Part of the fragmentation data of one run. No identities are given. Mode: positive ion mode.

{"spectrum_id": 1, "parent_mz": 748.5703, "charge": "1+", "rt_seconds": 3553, "peaks": {"184.0024": 18, "185.0190": 4, "186.0140": 1, "605.6550": 10, "606.6712": 15, "607.6467": 100}}

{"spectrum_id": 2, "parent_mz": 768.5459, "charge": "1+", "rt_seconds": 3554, "peaks": {"95.0853": 4, "97.1010": 4, "120.9662": 52, "145.9980": 4, "146.9819": 31, "164.0085": 91, "184.0736": 49, "250.2532": 6, "265.2527": 6, "441.2380": 8, "443.2538": 4, "563.5405": 26, "585.5229": 13, "605.5512": 100, "627.5325": 95, "645.5424": 4, "709.5153": 43, "725.5098": 15}}

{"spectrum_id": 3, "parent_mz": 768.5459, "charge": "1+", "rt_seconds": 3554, "peaks": {"163.9396": 4, "184.0178": 4, "406.3486": 4, "407.3654": 5, "408.3383": 2, "563.6251": 2, "585.6292": 2, "588.6526": 4, "605.6946": 3, "606.6453": 2, "613.6140": 2, "627.6266": 54, "645.6277": 5, "670.6435": 2, "708.7805": 8, "709.6147": 100, "725.5602": 89, "726.1916": 3}}

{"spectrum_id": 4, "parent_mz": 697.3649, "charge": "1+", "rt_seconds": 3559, "peaks": {"153.1021": 1, "165.2154": 2, "223.2286": 1, "305.3219": 19, "323.2977": 100, "340.0398": 30, "677.0338": 1, "678.7644": 10, "680.2391": 80, "680.9028": 1}}

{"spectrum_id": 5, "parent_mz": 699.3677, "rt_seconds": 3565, "peaks": {"209.1802": 2, "281.1841": 1, "295.0700": 1, "307.3443": 6, "323.2751": 57, "324.3196": 29, "325.3775": 36, "340.1270": 11, "340.9563": 5, "341.9700": 18, "600.6688": 1, "680.0008": 2, "680.8568": 4, "682.2081": 100, "682.8888": 2}}

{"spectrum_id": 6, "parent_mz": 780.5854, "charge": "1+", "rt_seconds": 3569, "peaks": {"363.3065": 3, "387.2860": 10, "388.3091": 17, "389.3177": 12, "390.3052": 16, "391.3547": 6, "392.3174": 43, "393.3145": 54, "394.3136": 25, "418.3611": 14, "420.3666": 7, "421.3572": 11, "422.3205": 5, "497.3688": 3, "639.6108": 100, "721.5601": 42, "761.6748": 5, "762.6248": 21}}

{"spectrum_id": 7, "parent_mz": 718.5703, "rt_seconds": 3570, "peaks": {"183.9993": 100, "325.3134": 3, "326.2951": 5, "339.3124": 10, "340.3053": 17, "341.4169": 8, "364.2991": 5, "365.2848": 6, "378.3061": 45, "379.3158": 65, "380.3093": 36, "392.3140": 17, "393.3315": 26, "394.4092": 16, "478.3642": 7, "577.6144": 57, "699.6323": 6, "700.6412": 25}}

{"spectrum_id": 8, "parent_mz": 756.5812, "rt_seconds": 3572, "peaks": {"93.0696": 2, "95.0853": 5, "109.1013": 3, "121.1011": 2, "146.9817": 6, "184.0736": 9, "294.3159": 4, "295.3191": 4, "363.2900": 54, "364.2929": 100, "365.2960": 61, "391.3211": 7, "392.3223": 13, "393.2971": 17, "394.2987": 9, "551.5457": 5, "615.5764": 3, "697.5163": 15}}

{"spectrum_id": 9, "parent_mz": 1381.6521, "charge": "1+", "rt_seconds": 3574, "peaks": {"589.6277": 21, "629.7772": 60, "751.7000": 73, "770.6130": 41, "798.5966": 56, "810.8030": 100, "812.8497": 30, "814.7679": 86, "817.7396": 30, "902.7046": 35, "913.6615": 27, "1100.4050": 26, "1190.2056": 32, "1226.0852": 62, "1245.9149": 47, "1293.7191": 56, "1321.3331": 32, "1365.1736": 25}}

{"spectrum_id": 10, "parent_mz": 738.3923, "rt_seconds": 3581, "peaks": {"163.9516": 2, "266.2748": 2, "294.2447": 5, "295.3321": 6, "296.3112": 2, "361.2913": 3, "378.2468": 8, "400.3028": 5, "414.3013": 4, "575.6390": 3, "597.7160": 3, "614.6428": 2, "615.6554": 4, "663.6278": 2, "679.5581": 4, "695.5522": 100, "720.5856": 3, "721.7542": 2}}

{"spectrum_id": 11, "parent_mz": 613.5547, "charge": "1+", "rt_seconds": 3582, "peaks": {"279.3181": 5, "287.1722": 4, "289.3011": 3, "305.2993": 3, "307.3071": 27, "355.2078": 4, "356.1539": 11, "357.1253": 16, "358.0959": 14, "359.1262": 3, "501.4332": 8, "555.5604": 4, "557.4757": 100, "558.5427": 7, "577.8168": 3, "594.8560": 2, "595.6608": 28, "596.6655": 6}}

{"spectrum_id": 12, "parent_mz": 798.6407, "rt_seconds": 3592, "peaks": {"184.0022": 47, "185.0261": 4, "613.7284": 1, "655.7136": 2, "656.7461": 6, "657.7089": 100, "738.6830": 4, "739.6565": 9, "755.6263": 2}}

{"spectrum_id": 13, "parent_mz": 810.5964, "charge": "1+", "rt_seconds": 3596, "peaks": {"95.0853": 2, "97.1010": 1, "109.1010": 1, "124.9998": 1, "146.9819": 100, "184.0735": 39, "265.2527": 2, "267.2687": 1, "467.2541": 6, "469.2686": 2, "504.3459": 1, "605.5510": 55, "626.5723": 1, "627.5323": 75, "751.5247": 21}}

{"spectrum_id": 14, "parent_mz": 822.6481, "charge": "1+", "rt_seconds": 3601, "peaks": {"184.0120": 26, "395.4807": 1, "681.6855": 100, "762.7261": 4, "763.6801": 10}}

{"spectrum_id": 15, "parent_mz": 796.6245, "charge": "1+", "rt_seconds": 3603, "peaks": {"183.9998": 68, "184.8718": 1, "369.4266": 1, "528.4113": 3, "613.6721": 1, "615.7095": 1, "655.6034": 100, "735.6846": 2, "736.6156": 33, "737.6124": 20, "752.6062": 3, "753.7089": 2, "778.8121": 2}}

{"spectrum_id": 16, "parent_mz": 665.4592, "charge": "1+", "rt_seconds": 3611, "peaks": {"309.2786": 1, "311.2957": 1, "496.2711": 2, "497.2713": 4, "551.3323": 2, "552.3326": 27, "553.3357": 59, "607.4033": 1, "608.3954": 25, "609.3983": 100, "665.4514": 47}}

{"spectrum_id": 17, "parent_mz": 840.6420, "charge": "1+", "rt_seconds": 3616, "peaks": {"183.9745": 100, "207.8774": 8, "576.4672": 2, "633.6179": 13, "655.5952": 86, "656.5551": 2, "657.6581": 2, "699.3492": 2, "717.6404": 2, "742.6451": 6, "753.5532": 9, "763.6792": 2, "780.5950": 3, "781.6248": 17, "782.6721": 11, "797.5854": 6, "822.5014": 4, "823.7288": 3}}

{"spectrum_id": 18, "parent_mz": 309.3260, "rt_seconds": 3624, "peaks": {"309.2200": 1, "309.2359": 1, "309.2532": 1, "309.2687": 1, "309.3268": 100}}

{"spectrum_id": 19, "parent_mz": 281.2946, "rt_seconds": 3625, "peaks": {"97.0547": 2, "123.1104": 3, "128.1083": 2, "151.0444": 4, "156.1352": 3, "177.2205": 4, "247.2245": 58, "263.2108": 11, "264.3187": 18, "265.2421": 100}}

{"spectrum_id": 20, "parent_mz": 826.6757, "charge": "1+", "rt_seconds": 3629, "peaks": {"120.9663": 12, "125.0002": 2, "145.9977": 2, "164.0084": 13, "184.0735": 100, "185.0770": 13, "186.0782": 5, "222.0142": 9, "335.3317": 7, "487.2230": 10, "605.5491": 4, "627.5338": 5, "643.5841": 4, "663.5685": 2, "685.5528": 19, "703.5654": 3, "767.5744": 3, "783.5298": 16}}

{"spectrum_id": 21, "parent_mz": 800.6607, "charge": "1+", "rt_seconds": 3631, "peaks": {"184.0004": 100, "185.0051": 18, "186.0585": 4, "615.6036": 3, "617.6337": 1, "620.6359": 6, "631.8272": 1, "657.7272": 1, "658.7220": 2, "659.6416": 19, "660.7648": 1, "740.6982": 2, "742.4418": 1, "757.5257": 13, "758.6064": 2, "782.0536": 3, "782.7504": 28}}

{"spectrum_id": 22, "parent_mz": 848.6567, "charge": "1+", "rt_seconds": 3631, "peaks": {"124.9998": 1, "184.0735": 21, "848.6587": 100}}

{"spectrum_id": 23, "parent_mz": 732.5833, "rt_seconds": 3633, "peaks": {"184.0735": 100, "266.2844": 2, "267.2881": 3, "294.2890": 2, "314.2776": 2, "339.2897": 27, "340.2930": 43, "341.2958": 25, "364.2614": 8, "365.2650": 10, "366.2673": 6, "367.3212": 36, "368.3244": 70, "369.3271": 48, "392.2925": 4, "393.2965": 7, "394.2989": 4, "714.5710": 2}}

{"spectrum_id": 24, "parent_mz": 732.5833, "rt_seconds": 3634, "peaks": {"183.9737": 20, "339.3045": 11, "340.2911": 17, "341.3039": 11, "364.2841": 73, "365.2739": 100, "366.2520": 51, "367.3270": 16, "368.3333": 30, "369.3396": 21, "392.3170": 48, "393.3065": 81, "394.2930": 49, "419.2996": 4, "420.3970": 3, "591.6026": 5, "713.6549": 6, "714.6263": 52}}

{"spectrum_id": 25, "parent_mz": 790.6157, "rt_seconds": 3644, "peaks": {"184.0117": 71, "185.0163": 14, "186.0218": 4, "591.6258": 2, "605.6533": 100, "731.7148": 2, "732.6926": 5, "747.4890": 2}}

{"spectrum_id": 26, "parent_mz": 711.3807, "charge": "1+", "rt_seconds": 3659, "peaks": {"294.2573": 7, "307.2822": 5, "308.3041": 5, "319.3064": 25, "337.3031": 100, "339.9708": 30, "441.2620": 20, "442.3741": 22, "564.5692": 12, "565.6575": 6, "572.6306": 6, "586.6528": 9, "590.6016": 61, "591.6240": 28, "612.5922": 68, "613.5615": 30, "692.7737": 8, "694.1853": 78}}

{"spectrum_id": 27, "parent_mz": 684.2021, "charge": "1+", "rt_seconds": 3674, "peaks": {"147.0657": 8, "149.0450": 26, "207.0325": 9, "221.0846": 44, "223.0639": 6, "225.0432": 25, "239.0954": 13, "266.9993": 8, "281.0514": 18, "285.0100": 17, "299.0620": 13, "341.0179": 100, "355.0704": 65, "359.0289": 73, "400.9849": 15, "418.9962": 5, "429.0889": 38, "475.0035": 7}}

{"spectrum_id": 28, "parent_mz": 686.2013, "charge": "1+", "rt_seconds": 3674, "peaks": {"149.0449": 50, "221.0843": 77, "223.0795": 23, "225.0432": 40, "281.0515": 25, "285.0093": 22, "341.0179": 92, "342.0183": 50, "343.0156": 100, "355.0703": 58, "356.0707": 32, "357.0674": 62, "359.0286": 74, "360.0289": 36, "361.0259": 74, "429.0876": 22, "430.0903": 22, "431.0869": 56}}

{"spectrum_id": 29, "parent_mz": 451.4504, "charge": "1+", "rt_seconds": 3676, "peaks": {"109.0550": 1, "111.0668": 1, "125.0655": 1, "149.0948": 1, "153.0762": 1, "167.0899": 1, "177.1908": 1, "195.1295": 1, "209.1442": 1, "223.1770": 1, "237.2122": 1, "265.2265": 1, "279.3155": 1, "359.4062": 5, "361.4223": 3, "377.4122": 16, "379.4105": 3, "397.4486": 100}}

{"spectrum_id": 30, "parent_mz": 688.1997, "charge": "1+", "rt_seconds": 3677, "peaks": {"149.0448": 40, "221.0846": 42, "223.0803": 35, "225.0439": 31, "227.0399": 24, "341.0174": 34, "342.0188": 33, "343.0156": 100, "344.0159": 46, "345.0129": 40, "357.0680": 71, "358.0672": 27, "359.0594": 29, "361.0261": 89, "362.0265": 29, "363.0237": 34, "431.0872": 33, "433.0855": 35}}

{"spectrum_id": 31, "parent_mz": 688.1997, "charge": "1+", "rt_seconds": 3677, "peaks": {"341.0702": 6, "342.0492": 5, "343.0658": 14, "344.0232": 4, "345.0453": 6, "355.0896": 7, "356.0577": 8, "357.0917": 19, "358.0725": 9, "359.0913": 12, "429.1620": 16, "430.1429": 28, "431.1281": 100, "432.1534": 55, "433.1455": 91, "655.1683": 3, "671.0118": 5, "671.8065": 4}}

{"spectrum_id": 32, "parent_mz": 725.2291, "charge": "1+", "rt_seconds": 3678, "peaks": {"351.1954": 3, "361.2989": 29, "362.2701": 16, "364.2441": 100, "365.2923": 29, "578.7694": 7, "583.5288": 4, "600.5551": 21, "601.5804": 15, "624.2726": 3, "627.6865": 11, "666.5408": 19, "669.2675": 4, "681.5991": 41, "682.6658": 21, "706.6417": 19, "707.6390": 21, "708.7173": 4}}

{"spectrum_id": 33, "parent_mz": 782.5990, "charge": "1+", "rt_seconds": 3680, "peaks": {"361.2974": 13, "362.2906": 19, "363.2819": 9, "389.6541": 2, "390.3118": 37, "392.3694": 3, "393.3554": 15, "418.3519": 2, "420.3430": 68, "421.3625": 100, "422.3414": 48, "444.4513": 3, "599.5771": 6, "641.6672": 26, "722.7452": 3, "723.5585": 45, "763.7061": 10, "764.6603": 25}}

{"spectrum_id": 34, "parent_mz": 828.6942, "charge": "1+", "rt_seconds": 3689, "peaks": {"120.9661": 9, "121.1012": 1, "124.9997": 2, "145.9978": 1, "164.0084": 12, "176.9928": 1, "184.0734": 100, "185.0766": 1, "335.3309": 3, "463.2212": 1, "473.3027": 1, "489.2381": 4, "648.6328": 1, "665.5887": 2, "687.5682": 11, "705.5818": 2, "785.5459": 12}}

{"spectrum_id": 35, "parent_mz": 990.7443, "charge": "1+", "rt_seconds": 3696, "peaks": {"310.1613": 13, "390.2983": 23, "407.3040": 32, "518.4630": 20, "555.8773": 15, "648.8542": 37, "691.7862": 14, "796.7991": 25, "810.7717": 58, "828.5652": 16, "851.4529": 18, "871.0768": 23, "893.1027": 16, "901.1583": 18, "929.2991": 13, "944.8889": 14, "972.8888": 100, "973.8460": 24}}

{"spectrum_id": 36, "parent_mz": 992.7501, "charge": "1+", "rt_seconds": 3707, "peaks": {"375.3900": 23, "407.3592": 20, "468.5047": 30, "538.5009": 25, "606.8845": 24, "629.5439": 27, "635.6299": 54, "650.8471": 42, "710.7699": 33, "810.8535": 44, "812.8100": 27, "830.7321": 27, "851.6968": 36, "898.6464": 39, "932.8293": 49, "957.7797": 34, "975.0911": 100, "975.8533": 84}}

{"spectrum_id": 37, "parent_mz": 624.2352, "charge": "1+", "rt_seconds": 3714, "peaks": {"147.0657": 11, "149.0449": 35, "167.0554": 4, "207.0324": 20, "209.0122": 3, "221.0845": 100, "225.0431": 56, "227.0213": 2, "239.0951": 31, "281.0512": 30, "295.1032": 38, "299.0618": 21, "313.1130": 3, "341.0189": 4, "355.0703": 8, "359.0285": 2, "369.1221": 12, "605.6434": 6}}

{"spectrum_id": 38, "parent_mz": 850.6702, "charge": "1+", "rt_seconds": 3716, "peaks": {"184.0217": 100, "185.0590": 3, "186.0313": 1, "564.4291": 2, "577.7536": 1, "651.6675": 3, "665.7625": 1, "667.6996": 3, "707.7411": 1, "708.8086": 5, "709.7405": 43, "749.6284": 1, "752.7032": 2, "768.7830": 3, "790.7305": 2, "791.6762": 20, "832.9929": 2}}

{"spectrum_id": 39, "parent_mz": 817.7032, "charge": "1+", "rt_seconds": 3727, "peaks": {"183.9867": 100, "185.0002": 24, "186.0043": 7, "758.6319": 1, "799.8104": 11}}

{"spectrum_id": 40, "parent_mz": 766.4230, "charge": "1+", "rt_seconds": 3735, "peaks": {"95.0851": 5, "120.9661": 22, "121.1014": 6, "135.1171": 5, "146.9819": 25, "164.0083": 27, "184.0734": 100, "279.2688": 7, "294.3146": 7, "295.3198": 8, "321.3122": 5, "322.3463": 6, "323.3513": 6, "603.5765": 6, "625.5600": 6, "668.4764": 11, "707.4987": 11, "723.5300": 20}}

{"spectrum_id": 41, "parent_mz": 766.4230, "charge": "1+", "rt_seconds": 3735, "peaks": {"163.9254": 2, "184.0001": 14, "295.3606": 2, "378.2641": 2, "406.3913": 4, "428.4127": 3, "603.6622": 3, "619.6532": 3, "625.6161": 17, "641.6545": 4, "642.6937": 3, "643.6841": 3, "668.5326": 16, "707.5390": 67, "708.4838": 2, "723.5741": 100, "748.6769": 6, "749.5622": 5}}

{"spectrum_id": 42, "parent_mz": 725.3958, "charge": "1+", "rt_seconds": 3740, "peaks": {"153.0137": 1, "251.2231": 1, "333.3346": 24, "340.0081": 22, "351.3445": 100, "352.2060": 1, "704.8835": 1, "706.0063": 4, "706.8826": 3, "708.2651": 57}}

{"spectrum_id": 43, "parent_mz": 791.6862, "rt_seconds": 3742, "peaks": {"183.9970": 100, "185.0096": 20, "185.9909": 6, "605.5579": 2, "606.6374": 26, "731.5676": 2, "732.6402": 2, "772.7688": 4, "773.7266": 5}}

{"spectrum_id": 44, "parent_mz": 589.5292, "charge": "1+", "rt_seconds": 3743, "peaks": {"95.0851": 100, "97.1009": 64, "99.0821": 37, "109.1008": 79, "111.1168": 51, "121.1011": 58, "123.1160": 95, "132.8236": 35, "135.1171": 65, "154.0258": 37, "170.9036": 34, "200.9219": 35, "307.2981": 63, "391.0713": 34, "458.4407": 36, "462.6808": 37, "531.4537": 60, "570.6356": 37}}

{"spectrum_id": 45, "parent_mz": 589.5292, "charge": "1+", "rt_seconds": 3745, "peaks": {"251.2002": 4, "279.2292": 5, "305.2435": 5, "307.2654": 24, "321.3139": 4, "329.2684": 5, "335.0316": 4, "441.2262": 5, "529.5003": 7, "531.6235": 26, "533.4957": 4, "542.6174": 4, "545.6027": 5, "553.6155": 14, "557.6011": 8, "571.5877": 100, "572.4952": 26, "573.4864": 7}}

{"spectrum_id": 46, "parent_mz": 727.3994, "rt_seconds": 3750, "peaks": {"340.0160": 15, "341.2156": 10, "342.0724": 16, "351.4001": 50, "353.4312": 48, "364.4039": 51, "365.3941": 53, "390.4800": 10, "453.5272": 19, "629.6061": 19, "667.6492": 19, "668.6876": 100, "669.7571": 13, "683.6759": 12, "684.7201": 25, "708.7518": 21, "709.8661": 86, "710.5717": 63}}

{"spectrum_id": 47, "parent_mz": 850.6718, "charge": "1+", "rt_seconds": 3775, "peaks": {"184.0736": 16, "850.6744": 100}}

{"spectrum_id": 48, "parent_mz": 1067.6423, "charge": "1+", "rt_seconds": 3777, "peaks": {"731.2695": 1, "787.3321": 13, "843.3932": 72, "899.4561": 94, "900.4681": 1, "955.5185": 100, "956.5111": 1, "1011.5809": 21, "1067.6432": 1}}

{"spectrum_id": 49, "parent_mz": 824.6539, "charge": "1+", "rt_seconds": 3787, "peaks": {"183.9621": 72, "397.4598": 1, "641.7355": 3, "683.6471": 63, "684.3844": 2, "701.5348": 2, "726.7367": 2, "764.7490": 14, "765.6454": 100, "766.3957": 3, "781.6663": 1, "806.8963": 2, "807.6993": 1}}

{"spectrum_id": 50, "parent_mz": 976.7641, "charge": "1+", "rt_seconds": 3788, "peaks": {"634.8000": 4, "652.7961": 100, "653.5877": 1, "794.8358": 1, "813.3666": 1, "814.6802": 18, "891.9177": 1, "896.2838": 1, "916.7047": 4, "917.7562": 1, "958.9429": 5}}

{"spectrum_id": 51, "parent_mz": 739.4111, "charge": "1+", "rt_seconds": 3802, "peaks": {"340.0377": 24, "347.3725": 31, "365.3467": 100, "442.2925": 6, "498.3848": 4, "591.8648": 3, "592.6635": 20, "593.7032": 10, "614.6678": 23, "615.7272": 7, "618.6536": 25, "619.6747": 21, "640.5996": 31, "641.6545": 16, "679.5320": 5, "720.5946": 6, "721.7761": 20, "722.5330": 37}}

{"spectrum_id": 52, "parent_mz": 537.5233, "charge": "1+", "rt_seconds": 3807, "peaks": {"99.0223": 9, "113.0936": 7, "123.0635": 7, "127.0447": 13, "141.0691": 15, "155.0997": 23, "169.1104": 17, "225.2219": 31, "239.1871": 14, "257.3170": 6, "281.2413": 100, "282.2307": 7, "297.3000": 31, "351.3978": 24, "379.4361": 27, "504.1507": 7, "519.5684": 48, "520.2867": 26}}

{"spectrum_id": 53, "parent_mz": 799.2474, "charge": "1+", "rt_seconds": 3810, "peaks": {"184.0237": 94, "184.9575": 3, "530.4725": 2, "591.7408": 4, "593.6247": 4, "615.7462": 2, "616.7730": 2, "617.8303": 3, "657.7620": 6, "658.7810": 8, "735.7995": 2, "738.6790": 19, "739.6426": 100, "740.6524": 23, "755.5832": 5, "756.6809": 2, "780.8990": 5, "781.8258": 10}}

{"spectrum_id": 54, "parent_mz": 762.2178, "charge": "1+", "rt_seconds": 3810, "peaks": {"149.0449": 12, "151.0416": 3, "184.0735": 100, "185.0769": 13, "221.0845": 7, "223.0808": 4, "225.0428": 4, "281.0513": 9, "282.0519": 6, "283.0486": 10, "299.0620": 5, "300.0620": 3, "301.0593": 8, "343.0154": 7, "357.0672": 5, "360.0298": 3, "361.0264": 6, "417.0364": 5}}

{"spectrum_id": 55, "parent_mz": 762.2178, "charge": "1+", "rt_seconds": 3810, "peaks": {"184.0456": 71, "281.0800": 44, "282.0923": 36, "283.0728": 71, "284.0722": 17, "285.0583": 18, "301.0619": 14, "357.1676": 14, "430.1751": 18, "431.1544": 46, "432.1507": 21, "433.1479": 32, "504.2388": 23, "505.2062": 69, "506.1929": 44, "507.1849": 80, "620.7330": 100, "621.7415": 25}}

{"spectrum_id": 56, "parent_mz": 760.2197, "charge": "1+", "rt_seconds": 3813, "peaks": {"147.0656": 11, "149.0449": 32, "184.0734": 100, "221.0843": 23, "225.0431": 13, "281.0512": 38, "282.0516": 15, "283.0487": 22, "299.0619": 30, "301.0587": 13, "341.0177": 20, "343.0156": 19, "355.0694": 13, "357.0679": 12, "359.0282": 17, "361.0263": 13, "415.0371": 12, "417.0350": 18}}

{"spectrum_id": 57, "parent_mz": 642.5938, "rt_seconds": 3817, "peaks": {"199.1354": 3, "231.0426": 3, "241.8399": 3, "264.2683": 10, "267.2940": 3, "285.2981": 5, "292.3017": 4, "369.2944": 5, "372.8073": 4, "383.3170": 4, "458.2753": 3, "606.6098": 5, "624.6193": 100, "626.2998": 4}}

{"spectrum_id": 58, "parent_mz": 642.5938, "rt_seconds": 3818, "peaks": {"339.3740": 13, "340.3863": 24, "341.3538": 33, "342.3348": 25, "343.3529": 19, "369.4405": 2, "383.3801": 2, "397.4743": 2, "537.6537": 3, "582.4708": 1, "584.6127": 2, "605.7051": 2, "606.6672": 6, "607.6312": 69, "622.6941": 1, "624.6744": 100, "625.6208": 75, "626.6882": 2}}

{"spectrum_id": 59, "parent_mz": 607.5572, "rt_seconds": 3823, "peaks": {"265.2587": 56, "266.3250": 55, "267.2764": 32, "268.3060": 25, "269.2997": 9, "309.3671": 19, "321.3934": 12, "322.3895": 14, "339.3612": 25, "342.3568": 14, "379.4250": 42, "495.4122": 10, "532.6265": 8, "533.6715": 16, "551.3873": 73, "588.7256": 16, "589.6796": 100, "590.4720": 11}}

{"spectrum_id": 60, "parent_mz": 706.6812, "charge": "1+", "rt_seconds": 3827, "peaks": {"124.9996": 2, "184.0735": 100, "185.0769": 3, "264.2686": 3, "327.0777": 3, "328.0813": 1, "453.2183": 6, "454.2219": 7, "579.3582": 5, "580.3635": 12}}

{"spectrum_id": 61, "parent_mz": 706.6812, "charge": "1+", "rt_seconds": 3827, "peaks": {"183.9557": 61, "185.0747": 6, "453.2331": 5, "454.2082": 5, "497.5075": 3, "565.6903": 17, "579.4130": 35, "580.4188": 97, "581.4769": 7, "607.7398": 3, "630.6581": 30, "646.6088": 5, "648.6650": 59, "670.7774": 3, "687.7679": 5, "688.6387": 24, "689.7941": 14, "706.6886": 100}}

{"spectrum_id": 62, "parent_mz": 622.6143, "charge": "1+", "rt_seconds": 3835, "peaks": {"604.7097": 100, "605.7314": 10}}

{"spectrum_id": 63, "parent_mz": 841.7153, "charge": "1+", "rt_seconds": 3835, "peaks": {"183.9531": 100, "656.7132": 3, "678.8195": 5, "679.7094": 20, "781.6127": 1, "782.7198": 3, "783.8200": 1, "823.1685": 1, "823.8374": 27}}

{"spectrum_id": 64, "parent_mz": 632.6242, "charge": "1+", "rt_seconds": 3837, "peaks": {"264.2427": 50, "265.2411": 52, "266.2397": 17, "282.2550": 5, "283.2415": 5, "284.2847": 3, "291.2241": 3, "341.2819": 4, "347.2885": 7, "348.3007": 3, "366.3810": 3, "367.3885": 3, "409.4250": 3, "601.6693": 12, "602.6661": 13, "612.8390": 4, "613.6990": 91, "614.6534": 100}}

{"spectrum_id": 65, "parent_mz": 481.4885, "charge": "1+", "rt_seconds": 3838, "peaks": {"111.0658": 3, "125.0685": 3, "135.0269": 2, "139.1037": 2, "149.1130": 3, "153.2019": 2, "163.2028": 2, "167.1214": 2, "191.1471": 3, "209.1798": 2, "237.0807": 2, "252.2762": 3, "280.2812": 3, "308.3598": 3, "391.4807": 2, "407.4919": 17, "408.4866": 10, "427.5027": 100}}

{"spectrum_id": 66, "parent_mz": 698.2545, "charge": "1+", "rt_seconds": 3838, "peaks": {"147.0658": 13, "149.0449": 41, "167.0553": 6, "207.0325": 18, "209.0104": 4, "221.0844": 100, "225.0431": 56, "239.0951": 32, "281.0514": 35, "295.1032": 29, "299.0620": 27, "311.2948": 6, "312.2987": 5, "313.1128": 2, "341.0174": 2, "355.0703": 6, "369.1221": 14, "679.6802": 1}}

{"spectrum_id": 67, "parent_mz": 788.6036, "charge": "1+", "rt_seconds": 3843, "peaks": {"183.9808": 100, "184.9608": 1, "603.5776": 8, "645.6133": 1, "646.6714": 5, "647.6852": 13, "729.5501": 1, "769.7540": 2, "770.7412": 2}}

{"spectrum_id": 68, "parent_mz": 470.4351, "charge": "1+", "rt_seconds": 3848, "peaks": {"469.5316": 14, "470.5256": 100}}

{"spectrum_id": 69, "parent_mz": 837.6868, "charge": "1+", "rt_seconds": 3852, "peaks": {"654.7664": 4, "696.7924": 2, "778.7284": 100, "779.6476": 1}}

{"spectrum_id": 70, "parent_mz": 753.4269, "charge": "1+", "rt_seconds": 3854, "peaks": {"340.0332": 19, "361.4109": 28, "379.3938": 100, "734.3348": 1, "735.6099": 10, "736.4736": 28}}

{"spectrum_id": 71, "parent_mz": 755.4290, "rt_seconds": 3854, "peaks": {"277.3207": 2, "279.2416": 4, "299.3099": 2, "340.0989": 17, "341.0956": 6, "342.1288": 26, "361.4172": 36, "362.4471": 15, "379.4270": 100, "380.4248": 52, "381.4543": 74, "614.5068": 2, "657.8436": 3, "695.5703": 4, "696.7219": 3, "711.7322": 3, "736.6271": 8, "738.2923": 98}}

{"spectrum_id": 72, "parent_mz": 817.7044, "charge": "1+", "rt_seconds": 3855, "peaks": {"183.9766": 100, "184.9966": 22, "185.9597": 7, "758.5502": 2, "798.8319": 2, "799.7819": 20}}

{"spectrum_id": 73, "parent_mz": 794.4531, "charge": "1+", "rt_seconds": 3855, "peaks": {"95.0855": 1, "120.9662": 4, "121.1010": 1, "124.9997": 3, "135.1168": 1, "146.9818": 15, "164.0085": 6, "184.0734": 100, "185.0767": 3, "264.2685": 2, "307.2997": 4, "589.5566": 4, "611.5386": 3, "631.6030": 2, "653.5917": 1, "670.6143": 2, "735.5294": 14, "751.5613": 6}}

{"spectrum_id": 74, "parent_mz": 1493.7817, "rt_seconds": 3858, "peaks": {"561.7173": 52, "603.8018": 96, "706.9379": 93, "719.8827": 78, "747.7231": 62, "775.7565": 61, "776.9688": 56, "854.7994": 71, "857.5785": 54, "867.6803": 55, "872.4994": 59, "875.5100": 84, "891.6772": 55, "893.8019": 64, "1021.8015": 59, "1212.8722": 91, "1253.0682": 51, "1476.0249": 100}}

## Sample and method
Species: Homo sapiens
MS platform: LTQ Orbitrap Velos
Preparation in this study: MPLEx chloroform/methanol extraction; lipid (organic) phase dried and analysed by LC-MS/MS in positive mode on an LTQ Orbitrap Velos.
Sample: treatment: MERS-CoV delta16 mutant infection; method: lipidomics, positive mode; time: 18 hours; material: Calu-3 2B4 cells
Project: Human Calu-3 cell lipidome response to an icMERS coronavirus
